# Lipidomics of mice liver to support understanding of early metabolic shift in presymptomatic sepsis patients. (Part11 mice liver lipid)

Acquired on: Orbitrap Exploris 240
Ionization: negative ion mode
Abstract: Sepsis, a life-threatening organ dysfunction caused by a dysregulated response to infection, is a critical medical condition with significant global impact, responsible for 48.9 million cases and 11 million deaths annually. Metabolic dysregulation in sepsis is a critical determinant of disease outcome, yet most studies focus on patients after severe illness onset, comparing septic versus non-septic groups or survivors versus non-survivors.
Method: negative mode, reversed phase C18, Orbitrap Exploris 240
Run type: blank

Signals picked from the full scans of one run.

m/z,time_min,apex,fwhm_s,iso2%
543.224,9.01,2.4e4,18,-
526.849,9.02,3.6e4,49,-
496.103,9.02,3.4e4,7,-
587.836,9.02,2.5e4,4,-
265.904,9.03,3.1e4,20,-
564.829,9.04,4.0e4,3,-
718.783,9.04,3.7e4,11,-
346.882,9.04,3.5e4,26,-
568.833,9.04,3.3e4,16,-
784.767,9.04,2.5e4,6,-
272.959,9.05,4.9e4,7,-
608.331,9.05,4.7e4,15,-
716.780,9.05,4.0e4,7,-
374.846,9.05,3.0e4,9,-
322.905,9.05,2.6e4,7,-
492.831,9.06,4.7e4,9,-
326.188,9.06,4.3e4,22,-
440.909,9.06,3.6e4,23,-
329.085,9.06,2.8e4,13,-
248.849,9.06,2.5e4,10,-
227.796,9.07,4.2e4,9,-
440.828,9.07,3.1e4,8,-
208.936,9.07,3.0e4,7,-
618.781,9.07,2.5e4,6,-
630.804,9.08,4.1e4,15,-
582.880,9.08,3.8e4,27,-
366.911,9.08,3.7e4,7,-
572.850,9.08,3.0e4,53,-
848.747,9.08,2.9e4,17,-
427.858,9.08,2.9e4,5,-
543.224,9.08,2.5e4,5,-
265.148,9.09,5.0e4,13,-
491.359,9.09,4.9e4,12,-
504.864,9.09,3.8e4,19,-
690.844,9.09,3.7e4,63,-
436.816,9.09,3.3e4,122,-
291.200,9.11,4.9e4,12,-
206.979,9.11,4.7e4,6,-
216.780,9.11,4.4e4,17,-
201.802,9.11,4.3e4,17,-
